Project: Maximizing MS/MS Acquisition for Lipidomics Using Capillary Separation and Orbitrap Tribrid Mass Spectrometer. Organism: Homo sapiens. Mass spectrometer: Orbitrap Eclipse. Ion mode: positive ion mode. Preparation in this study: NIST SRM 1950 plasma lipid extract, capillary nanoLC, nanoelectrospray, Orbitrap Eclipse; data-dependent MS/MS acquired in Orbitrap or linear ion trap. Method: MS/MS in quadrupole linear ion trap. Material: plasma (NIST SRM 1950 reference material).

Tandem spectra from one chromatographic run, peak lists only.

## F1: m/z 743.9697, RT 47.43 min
peakList:
  73.998: 127
  88.109: 227
  89.041: 81
  184.070: 999
  430.789: 69
  438.746: 154
  441.772: 78
  456.779: 82
  457.367: 183
  457.790: 105
  500.252: 107
  511.348: 93
  514.767: 119
  540.789: 142
  618.118: 85
  623.946: 232
  643.741: 165
  700.685: 66

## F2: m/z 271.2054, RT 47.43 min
peakList:
  54.937: 254
  56.975: 236
  69.016: 190
  70.990: 200
  81.049: 111
  83.087: 115
  87.944: 484
  94.997: 213
  97.041: 108
  99.045: 188
  109.132: 305
  123.137: 151
  130.102: 468
  142.030: 999
  147.115: 193
  159.169: 123
  173.206: 121
  201.158: 158

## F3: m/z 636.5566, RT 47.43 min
peakList:
  337.293: 294
  339.258: 646
  384.677: 337
  385.151: 316
  386.760: 300
  401.143: 276
  427.744: 280
  442.764: 409
  443.476: 256
  470.846: 598
  484.863: 809
  485.753: 999
  511.835: 256
  512.937: 515
  538.900: 313
  555.063: 286
  601.415: 306
  621.047: 190

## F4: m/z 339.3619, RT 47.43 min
peakList:
  54.926: 303
  57.020: 999
  66.989: 204
  68.995: 754
  80.987: 448
  85.085: 351
  95.062: 453
  97.048: 766
  98.068: 261
  111.076: 456
  121.078: 206
  125.125: 261
  135.078: 313
  139.057: 267
  149.046: 272
  283.167: 311
  304.308: 656
  322.275: 548

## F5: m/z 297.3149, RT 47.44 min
peakList:
  54.904: 295
  56.957: 259
  69.037: 130
  71.072: 115
  72.995: 254
  81.081: 175
  85.039: 75
  91.067: 245
  93.038: 70
  97.041: 89
  111.121: 81
  225.076: 385
  226.135: 73
  226.988: 999
  228.961: 185
  279.166: 79
  281.135: 112
  282.932: 85

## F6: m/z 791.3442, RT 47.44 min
peakList:
  85.119: 41
  86.060: 55
  102.097: 250
  120.981: 136
  124.977: 36
  184.036: 999
  311.332: 46
  314.372: 314
  315.311: 528
  508.606: 38
  526.254: 45
  547.608: 50
  553.882: 41
  592.833: 37
  774.612: 53
  775.032: 53
  775.399: 161
  775.820: 53

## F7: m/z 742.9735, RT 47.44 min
peakList:
  184.176: 338
  354.827: 300
  398.730: 205
  399.790: 223
  410.831: 237
  411.670: 458
  426.813: 451
  453.923: 916
  468.879: 818
  483.168: 253
  495.914: 672
  510.769: 951
  511.111: 254
  537.908: 777
  570.787: 349
  577.753: 671
  619.750: 999
  620.152: 674

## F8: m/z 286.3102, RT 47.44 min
peakList:
  54.943: 148
  57.022: 999
  69.061: 125
  70.929: 172
  85.007: 356
  88.060: 166
  99.005: 123
  123.053: 114
  143.064: 102
  145.029: 102
  153.052: 133
  162.907: 109
  213.091: 191
  241.155: 161
  243.935: 100
  251.211: 189
  258.028: 145
  268.096: 111

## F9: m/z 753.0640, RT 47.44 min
peakList:
  80.967: 37
  88.023: 221
  101.995: 126
  184.080: 999
  197.206: 37
  441.271: 30
  468.735: 48
  482.923: 55
  510.883: 124
  552.656: 36
  553.006: 49
  627.720: 35
  632.737: 132
  633.162: 43
  662.337: 32

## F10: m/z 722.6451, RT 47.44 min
peakList:
  74.049: 999
  84.015: 55
  85.073: 128
  88.107: 447
  89.109: 105
  146.920: 166
  184.171: 96
  189.181: 61
  285.773: 59
  415.323: 62
  439.375: 63
  495.354: 76
  509.971: 60
  576.602: 81
  587.437: 77
  598.449: 111
  621.705: 66
  645.461: 95

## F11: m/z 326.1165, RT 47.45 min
peakList:
  56.946: 134
  59.019: 683
  68.952: 52
  88.053: 119
  89.078: 100
  94.896: 59
  96.947: 67
  102.061: 77
  114.120: 40
  121.080: 108
  175.050: 46
  183.213: 66
  227.854: 40
  242.024: 999
  252.085: 68
  262.992: 40
  284.032: 83
  308.983: 44

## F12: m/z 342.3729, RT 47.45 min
peakList:
  55.017: 275
  56.974: 848
  68.993: 168
  71.037: 550
  73.037: 518
  83.114: 202
  91.060: 471
  99.017: 999
  99.919: 251
  102.094: 471
  111.013: 162
  135.001: 133
  142.010: 137
  180.179: 122
  226.164: 129
  239.980: 162
  314.171: 177
  326.187: 123

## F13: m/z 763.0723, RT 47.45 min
peakList:
  88.112: 999
  184.104: 468
  185.129: 169
  225.010: 227
  258.864: 185
  284.736: 442
  362.692: 163
  380.694: 166
  396.876: 264
  399.072: 323
  435.770: 182
  466.487: 259
  479.154: 174
  497.691: 192
  508.962: 198
  625.745: 164
  703.136: 529
  745.174: 202

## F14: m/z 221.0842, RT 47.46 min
peakList:
  57.003: 50
  68.950: 31
  73.049: 165
  74.966: 34
  91.066: 231
  93.099: 122
  95.086: 31
  121.114: 37
  148.885: 999
  167.110: 41
  176.987: 60
  209.072: 32

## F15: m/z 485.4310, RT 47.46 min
peakList:
  56.891: 66
  58.970: 999
  88.088: 84
  89.068: 73
  101.138: 66
  102.099: 761
  183.950: 75
  202.209: 231
  285.056: 59
  324.038: 101
  338.326: 69
  356.780: 95
  358.083: 75
  429.137: 107
  439.173: 93
  450.237: 79
  465.073: 87
  467.237: 77

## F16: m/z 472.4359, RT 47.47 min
peakList:
  73.907: 117
  102.087: 999
  181.165: 83
  213.080: 133
  230.994: 72
  242.149: 68
  291.204: 64
  315.385: 145
  342.155: 79
  356.732: 471
  385.021: 145
  394.068: 100
  398.239: 146
  412.971: 119
  430.500: 70
  455.135: 79
  455.449: 71
  472.433: 278

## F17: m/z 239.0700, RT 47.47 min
peakList:
  44.901: 501
  56.952: 307
  68.969: 223
  71.050: 147
  73.023: 432
  89.009: 333
  91.049: 610
  95.082: 175
  97.009: 130
  102.123: 548
  105.081: 515
  109.037: 149
  119.044: 116
  123.110: 132
  133.098: 219
  148.998: 158
  151.000: 176
  221.149: 999

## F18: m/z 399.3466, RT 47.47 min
peakList:
  54.961: 69
  57.078: 288
  70.977: 85
  85.110: 153
  88.109: 999
  101.045: 84
  102.099: 187
  110.963: 123
  128.941: 114
  200.129: 78
  239.097: 117
  249.158: 340
  267.240: 201
  277.108: 281
  295.127: 78
  356.930: 229
  359.056: 216
  372.697: 506

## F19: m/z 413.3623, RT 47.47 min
peakList:
  70.987: 598
  85.046: 597
  86.969: 210
  101.061: 501
  109.135: 316
  111.030: 266
  115.140: 230
  128.913: 470
  146.990: 999
  171.093: 269
  176.994: 237
  203.010: 316
  287.258: 213
  295.233: 240
  301.110: 580
  329.355: 285
  371.701: 856
  385.452: 221

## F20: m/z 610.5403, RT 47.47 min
peakList:
  72.974: 53
  88.051: 74
  91.119: 118
  239.110: 125
  281.155: 52
  299.104: 186
  311.214: 115
  313.133: 83
  337.258: 52
  339.316: 58
  354.332: 60
  354.992: 999
  401.235: 45
  415.079: 76
  418.810: 82
  510.794: 56
  511.202: 82
  575.529: 176

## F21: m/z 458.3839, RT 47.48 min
peakList:
  56.917: 107
  74.025: 340
  87.983: 999
  89.025: 117
  102.001: 561
  109.063: 154
  127.111: 942
  139.093: 107
  153.000: 254
  163.883: 99
  181.171: 617
  185.114: 101
  203.027: 300
  308.279: 719
  308.663: 90
  314.999: 164
  351.344: 108
  360.886: 92

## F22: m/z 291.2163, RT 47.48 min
peakList:
  56.920: 472
  58.985: 238
  71.080: 141
  85.022: 139
  89.051: 111
  95.065: 163
  97.049: 126
  105.060: 341
  121.096: 999
  123.107: 173
  146.958: 108
  149.019: 175
  157.029: 94
  179.092: 193
  191.016: 99
  197.138: 537
  230.950: 101
  273.268: 269

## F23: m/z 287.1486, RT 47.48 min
peakList:
  54.956: 244
  56.952: 160
  69.066: 498
  81.101: 231
  99.048: 999
  105.054: 193
  109.006: 186
  111.025: 297
  121.024: 116
  123.098: 147
  133.007: 118
  135.073: 295
  147.147: 134
  149.059: 151
  161.084: 318
  175.087: 251
  245.095: 127
  269.044: 320

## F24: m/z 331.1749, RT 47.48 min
peakList:
  56.943: 145
  71.063: 47
  72.985: 82
  80.963: 123
  85.099: 56
  91.040: 104
  91.997: 57
  95.122: 60
  99.006: 999
  100.992: 52
  108.078: 70
  116.944: 138
  136.939: 56
  149.960: 55
  229.016: 46
  271.108: 46
  274.941: 49
  313.146: 74

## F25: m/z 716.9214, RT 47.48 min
peakList:
  357.656: 271
  385.950: 629
  399.737: 469
  427.707: 517
  428.143: 253
  441.943: 278
  442.751: 283
  443.153: 228
  468.874: 272
  469.689: 657
  511.951: 999
  515.890: 411
  522.669: 270
  523.076: 252
  543.676: 269
  544.091: 275
  579.966: 716
  607.028: 293

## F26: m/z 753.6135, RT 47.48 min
peakList:
  184.068: 999
  185.077: 177
  186.117: 76
  570.610: 53

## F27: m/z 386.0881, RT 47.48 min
peakList:
  73.037: 185
  74.057: 200
  90.951: 204
  149.050: 205
  149.925: 85
  166.948: 208
  168.103: 136
  221.087: 236
  222.126: 287
  225.027: 854
  226.001: 999
  239.110: 341
  239.846: 289
  240.197: 296
  295.983: 116
  299.063: 144
  299.983: 304
  358.023: 503

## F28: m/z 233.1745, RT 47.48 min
peakList:
  54.924: 230
  56.907: 999
  58.990: 388
  69.005: 349
  95.043: 218
  104.925: 286
  107.140: 222
  121.086: 390
  131.012: 217
  133.148: 197
  135.126: 235
  158.978: 228
  163.059: 227
  173.014: 288
  177.071: 569
  177.873: 246
  215.175: 491
  217.999: 209

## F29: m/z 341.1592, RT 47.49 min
peakList:
  54.945: 111
  56.933: 284
  58.019: 100
  72.995: 865
  73.935: 450
  82.995: 129
  91.065: 999
  91.997: 308
  99.050: 966
  100.053: 333
  110.995: 127
  139.022: 98
  201.934: 79
  216.016: 93
  240.185: 130
  258.261: 84
  284.245: 80
  325.852: 121

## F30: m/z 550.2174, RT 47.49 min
peakList:
  222.051: 48
  222.996: 53
  224.151: 31
  225.018: 38
  239.130: 52
  240.013: 46
  240.953: 49
  242.024: 38
  356.807: 280
  384.819: 999
  426.793: 537
  468.890: 359
  510.973: 176

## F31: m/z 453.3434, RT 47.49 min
peakList:
  100.082: 99
  149.158: 57
  209.193: 247
  210.208: 303
  228.005: 69
  240.281: 62
  257.090: 61
  287.887: 62
  326.184: 135
  336.274: 183
  355.307: 53
  355.665: 88
  369.164: 94
  393.286: 53
  411.122: 53
  417.351: 50
  434.943: 53
  435.381: 999

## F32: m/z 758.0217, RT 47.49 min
peakList:
  184.062: 999
  220.942: 36
  225.024: 54
  281.155: 36
  285.014: 33
  298.983: 317
  355.057: 103
  357.041: 39
  358.817: 72
  359.150: 86
  384.952: 63
  414.976: 55
  415.351: 61
  426.942: 36
  429.064: 49
  502.910: 34
  503.274: 39
  553.019: 106

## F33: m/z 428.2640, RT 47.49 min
peakList:
  56.968: 140
  57.951: 33
  71.082: 211
  72.046: 38
  121.135: 127
  122.112: 58
  139.096: 302
  140.124: 139
  149.067: 30
  185.091: 297
  186.086: 155
  203.104: 999
  204.071: 665

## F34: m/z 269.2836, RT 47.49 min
peakList:
  54.957: 332
  56.990: 92
  69.025: 57
  80.985: 39
  82.997: 58
  84.983: 37
  95.040: 32
  97.117: 51
  99.046: 999
  111.072: 31
  213.162: 62

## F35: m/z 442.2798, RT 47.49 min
peakList:
  59.977: 67
  86.973: 49
  88.067: 999
  99.090: 330
  100.022: 174
  102.136: 425
  115.144: 44
  130.067: 57
  154.032: 51
  175.067: 62
  182.090: 58
  191.203: 47
  233.273: 51
  352.107: 56
  352.939: 110
  353.275: 76
  406.100: 76
  424.093: 56

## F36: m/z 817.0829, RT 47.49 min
peakList:
  184.057: 999
  184.801: 89
  344.920: 59
  367.062: 51
  409.052: 52
  440.901: 124
  443.023: 99
  492.752: 53
  524.968: 83
  525.692: 47
  531.470: 53
  551.980: 164
  578.962: 99
  605.768: 53
  686.842: 104
  727.615: 49
  759.921: 72
  775.122: 53

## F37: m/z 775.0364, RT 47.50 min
peakList:
  184.133: 42
  202.214: 57
  314.319: 518
  315.309: 999
  355.706: 63
  383.908: 68
  425.804: 123
  440.869: 52
  466.868: 43
  467.938: 181
  482.908: 73
  509.879: 292
  513.921: 103
  541.848: 96
  577.922: 145
  590.879: 99
  605.114: 108
  715.000: 199

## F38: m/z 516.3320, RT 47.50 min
peakList:
  85.061: 54
  88.085: 167
  89.040: 56
  102.126: 999
  119.126: 136
  327.118: 32
  355.439: 81

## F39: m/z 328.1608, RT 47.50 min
peakList:
  56.959: 62
  72.980: 122
  88.070: 35
  90.106: 41
  91.051: 93
  98.941: 143
  154.071: 59
  220.754: 53
  221.109: 811
  225.043: 246
  226.956: 55
  229.085: 47
  230.153: 36
  234.076: 55
  239.090: 999
  242.941: 43
  244.079: 68
  265.142: 38

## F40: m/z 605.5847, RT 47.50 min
peakList:
  67.024: 179
  68.984: 189
  71.024: 189
  81.098: 390
  83.026: 168
  85.012: 243
  95.034: 456
  109.015: 208
  111.097: 98
  120.950: 196
  135.123: 213
  149.182: 89
  165.216: 85
  265.134: 141
  299.289: 999
  346.348: 988
  403.305: 120
  570.571: 941

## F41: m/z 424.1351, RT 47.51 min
peakList:
  56.963: 74
  73.983: 47
  85.048: 76
  88.095: 105
  99.058: 999
  100.878: 54
  102.007: 102
  123.093: 38
  132.872: 68
  155.968: 35
  173.132: 53
  182.198: 63
  204.226: 53
  275.795: 36
  353.916: 254
  354.367: 75
  381.943: 147
  406.116: 78

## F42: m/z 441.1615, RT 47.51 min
peakList:
  57.996: 77
  58.960: 231
  59.957: 213
  88.056: 999
  99.033: 612
  100.025: 240
  102.126: 346
  117.005: 129
  175.168: 129
  285.241: 85
  352.263: 86
  353.123: 164
  355.734: 93
  357.723: 249
  371.376: 231
  371.740: 263
  399.738: 204
  424.194: 82

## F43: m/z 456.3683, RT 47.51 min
peakList:
  59.036: 69
  73.988: 125
  88.117: 160
  102.103: 999
  103.060: 46
  175.004: 31
  231.179: 38
  231.906: 31
  357.014: 58
  385.921: 31
  400.853: 35
  403.360: 62
  414.199: 46
  428.106: 39
  438.348: 50

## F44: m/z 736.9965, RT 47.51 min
peakList:
  88.033: 478
  102.115: 999
  184.006: 108
  356.787: 111
  384.723: 153
  426.747: 862
  468.732: 375
  483.834: 108
  510.904: 494
  515.044: 182
  538.292: 132
  552.929: 545
  584.947: 255
  592.799: 136
  631.527: 124
  635.269: 142
  659.010: 296
  719.069: 158

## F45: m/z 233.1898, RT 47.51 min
peakList:
  56.968: 999
  58.985: 323
  81.016: 209
  95.074: 217
  105.020: 378
  107.096: 226
  121.099: 418
  131.028: 231
  135.085: 452
  159.080: 279
  163.106: 515
  173.086: 506
  177.010: 358
  178.072: 245
  187.133: 436
  191.157: 390
  205.056: 343
  214.984: 295

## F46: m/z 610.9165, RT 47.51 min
peakList:
  91.021: 93
  221.054: 125
  239.024: 119
  240.014: 86
  284.866: 174
  298.922: 192
  299.337: 133
  299.807: 95
  300.139: 126
  355.018: 586
  356.094: 999
  401.961: 80
  426.974: 90
  468.856: 276
  484.044: 86
  510.863: 161
  514.775: 133
  542.980: 106

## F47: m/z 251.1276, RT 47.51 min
peakList:
  56.968: 100
  59.007: 999
  80.891: 31
  94.989: 99
  98.911: 181
  109.111: 32
  117.139: 32
  120.018: 88
  135.099: 33
  148.973: 211
  153.025: 58
  163.132: 43
  175.033: 33
  233.066: 96

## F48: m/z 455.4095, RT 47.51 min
peakList:
  71.079: 131
  83.063: 183
  94.937: 121
  111.034: 157
  125.104: 116
  149.057: 244
  159.060: 127
  183.942: 124
  231.134: 999
  270.151: 155
  355.046: 109
  357.815: 674
  371.960: 176
  385.911: 279
  408.087: 129
  419.175: 112
  423.010: 107
  437.233: 196

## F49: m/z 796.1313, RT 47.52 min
peakList:
  102.095: 999
  103.048: 55
  184.061: 117
  426.930: 51
  482.966: 31
  510.866: 50
  525.927: 55
  552.865: 167
  553.326: 36
  584.881: 97

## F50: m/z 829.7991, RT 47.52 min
peakList:
  81.063: 41
  93.125: 31
  95.039: 55
  97.028: 51
  184.108: 231
  225.110: 59
  272.315: 66
  523.534: 361
  570.531: 999
  624.563: 32
  770.544: 49

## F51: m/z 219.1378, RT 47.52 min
peakList:
  54.959: 120
  56.022: 63
  58.940: 38
  83.051: 72
  84.010: 101
  100.017: 999
  101.099: 93
  101.909: 37
  110.998: 229
  112.003: 202
  129.017: 82
  130.042: 59
  154.962: 65
  155.983: 298
  159.999: 47
  173.981: 157
  190.178: 38
  200.125: 46

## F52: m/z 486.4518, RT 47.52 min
peakList:
  56.933: 34
  58.974: 194
  59.944: 999
  73.957: 54
  88.093: 355
  103.118: 80
  130.912: 39
  132.007: 87
  235.282: 34
  356.763: 71
  359.002: 89
  367.214: 43
  373.106: 38
  373.830: 83
  374.929: 47
  402.661: 229
  404.405: 46
  430.794: 65

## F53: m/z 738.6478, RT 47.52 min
peakList:
  102.055: 78
  125.008: 40
  184.050: 999
  185.122: 177
  450.728: 32
  493.088: 36
  507.880: 59
  556.722: 36
  679.070: 34
  680.594: 36
  721.472: 31

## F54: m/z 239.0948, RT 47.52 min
peakList:
  56.959: 451
  58.893: 311
  72.917: 546
  83.117: 341
  89.058: 274
  97.000: 327
  98.067: 265
  102.084: 368
  105.119: 498
  106.042: 302
  109.092: 267
  113.127: 228
  124.094: 248
  139.095: 464
  158.086: 398
  180.047: 287
  194.945: 296
  222.056: 999

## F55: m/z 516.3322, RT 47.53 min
peakList:
  72.974: 300
  91.000: 224
  103.137: 823
  119.014: 392
  119.959: 201
  123.053: 413
  149.062: 200
  221.183: 985
  224.792: 460
  225.121: 534
  238.916: 999
  295.273: 194
  328.237: 208
  355.245: 229
  374.126: 186
  426.167: 179
  457.215: 214
  499.761: 195

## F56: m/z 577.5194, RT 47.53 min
peakList:
  66.943: 370
  69.014: 539
  70.995: 589
  81.103: 741
  83.070: 684
  84.979: 327
  95.037: 999
  97.054: 578
  102.112: 178
  109.063: 588
  111.063: 139
  123.090: 407
  151.181: 127
  165.203: 154
  239.283: 292
  243.142: 121
  247.181: 121
  265.256: 528

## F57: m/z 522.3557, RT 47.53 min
peakList:
  80.953: 55
  84.971: 46
  86.074: 86
  88.087: 157
  102.053: 226
  103.134: 50
  110.853: 55
  132.141: 58
  149.083: 87
  167.141: 59
  184.013: 999
  184.926: 113
  239.197: 39
  285.281: 53
  359.020: 174
  486.510: 42
  504.334: 185
  504.752: 137

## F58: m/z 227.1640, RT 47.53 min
peakList:
  54.958: 999
  72.981: 203
  83.019: 454

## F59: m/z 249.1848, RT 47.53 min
peakList:
  57.016: 978
  58.082: 400
  58.967: 474
  81.049: 319
  83.989: 237
  88.091: 592
  99.006: 494
  100.945: 931
  104.941: 271
  118.088: 275
  122.882: 185
  150.037: 252
  162.016: 554
  189.967: 242
  193.994: 696
  203.978: 376
  215.183: 289
  232.074: 999

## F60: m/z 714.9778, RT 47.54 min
peakList:
  120.983: 236
  355.872: 278
  383.703: 687
  424.963: 198
  425.494: 289
  425.879: 596
  441.081: 163
  467.840: 686
  482.741: 355
  509.887: 999
  513.899: 232
  541.977: 424
  562.925: 251
  563.953: 282
  577.975: 416
  590.875: 210
  604.785: 167
  605.192: 205

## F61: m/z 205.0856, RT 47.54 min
peakList:
  57.082: 212
  86.950: 153
  107.945: 179
  114.872: 238
  118.841: 194
  121.124: 178
  122.039: 266
  124.085: 163
  132.942: 640
  135.106: 248
  145.104: 155
  149.038: 450
  150.049: 999
  159.902: 340
  162.150: 209
  163.042: 159
  177.882: 938
  191.090: 263

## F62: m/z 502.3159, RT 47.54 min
peakList:
  74.081: 122
  88.056: 999
  89.063: 39
  102.122: 43
  119.023: 41
  308.368: 43
  502.313: 154

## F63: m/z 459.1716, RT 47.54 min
peakList:
  72.979: 270
  102.074: 207
  148.984: 720
  159.043: 430
  167.151: 466
  168.016: 332
  220.967: 431
  222.035: 593
  224.869: 375
  225.178: 499
  225.988: 578
  239.142: 753
  239.993: 473
  281.207: 172
  296.067: 252
  298.999: 394
  299.925: 999
  383.232: 347

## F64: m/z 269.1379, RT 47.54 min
peakList:
  42.910: 79
  55.986: 77
  57.009: 464
  69.041: 107
  69.988: 89
  71.005: 157
  80.958: 91
  83.076: 86
  88.067: 112
  97.079: 73
  99.002: 999
  100.044: 394
  158.043: 152
  168.191: 121
  196.211: 73
  200.059: 97
  228.285: 77
  253.179: 103

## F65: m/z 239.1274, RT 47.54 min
peakList:
  54.969: 102
  57.028: 333
  58.975: 103
  71.047: 133
  73.023: 396
  81.093: 146
  83.025: 117
  85.030: 112
  89.030: 351
  91.019: 608
  102.106: 417
  105.032: 363
  109.137: 145
  119.061: 94
  123.055: 124
  133.061: 99
  163.049: 114
  221.080: 999

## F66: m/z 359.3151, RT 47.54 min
peakList:
  54.928: 110
  56.948: 160
  71.011: 113
  80.967: 141
  85.044: 141
  95.064: 83
  97.031: 134
  99.041: 999
  99.962: 435
  102.130: 39
  109.033: 79
  137.050: 44
  163.096: 39
  177.090: 82
  226.270: 58
  270.110: 190
  289.109: 47
  341.315: 202

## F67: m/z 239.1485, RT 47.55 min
peakList:
  56.961: 549
  58.945: 593
  81.095: 334
  91.019: 192
  93.042: 379
  95.118: 593
  104.997: 278
  107.064: 333
  119.157: 177
  121.124: 528
  123.052: 260
  135.049: 390
  149.061: 346
  161.058: 313
  163.033: 250
  181.023: 301
  220.014: 220
  237.171: 999

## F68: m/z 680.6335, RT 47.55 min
peakList:
  288.865: 87
  312.301: 242
  436.263: 239
  439.363: 179
  441.699: 90
  471.016: 94
  472.776: 199
  495.349: 747
  514.679: 127
  514.992: 163
  551.256: 804
  551.660: 109
  552.925: 88
  607.405: 999
  607.780: 119
  662.492: 646
  662.947: 217
  663.526: 677

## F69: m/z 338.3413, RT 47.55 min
peakList:
  56.983: 999
  83.043: 358
  84.899: 224
  98.101: 217
  101.101: 280
  165.033: 267
  182.133: 414
  193.053: 383
  209.033: 280
  210.200: 492
  213.179: 483
  221.156: 236
  227.153: 287
  249.153: 645
  267.090: 292
  277.245: 333
  322.361: 341
  326.304: 237

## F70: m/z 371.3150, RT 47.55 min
peakList:
  73.007: 440
  90.994: 999
  93.079: 327
  102.086: 150
  129.029: 257
  130.013: 149
  146.973: 182
  149.109: 148
  168.996: 144
  285.094: 265
  286.942: 520
  301.000: 270
  303.169: 164
  304.785: 227
  305.172: 122
  355.102: 246
  357.098: 366
  359.825: 201

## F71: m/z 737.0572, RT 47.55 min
peakList:
  74.018: 518
  88.050: 226
  102.123: 999
  356.857: 139
  384.671: 338
  426.728: 436
  441.728: 185
  468.519: 152
  468.867: 217
  483.892: 140
  510.871: 430
  511.181: 294
  525.923: 249
  552.950: 773
  584.885: 357
  619.928: 217
  658.846: 376
  659.161: 309

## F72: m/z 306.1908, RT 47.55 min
peakList:
  54.910: 55
  68.990: 93
  70.884: 104
  73.049: 118
  88.089: 999
  88.868: 59
  99.094: 501
  109.148: 82
  112.973: 123
  125.169: 50
  143.093: 58
  153.051: 66
  171.207: 50
  178.979: 63
  181.966: 56
  218.081: 87
  271.175: 76
  288.159: 79

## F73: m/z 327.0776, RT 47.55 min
peakList:
  57.051: 63
  72.933: 47
  91.110: 117
  98.955: 113
  149.052: 30
  221.005: 665
  225.060: 274
  226.999: 50
  234.077: 39
  238.977: 999

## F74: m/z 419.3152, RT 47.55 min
peakList:
  56.976: 418
  71.024: 569
  71.967: 123
  85.110: 330
  86.019: 148
  87.942: 91
  89.000: 58
  102.019: 101
  149.002: 305
  149.893: 206
  171.136: 999
  172.116: 627
  207.168: 77
  301.010: 57
  304.163: 77
  309.071: 57
  360.822: 81
  403.464: 154
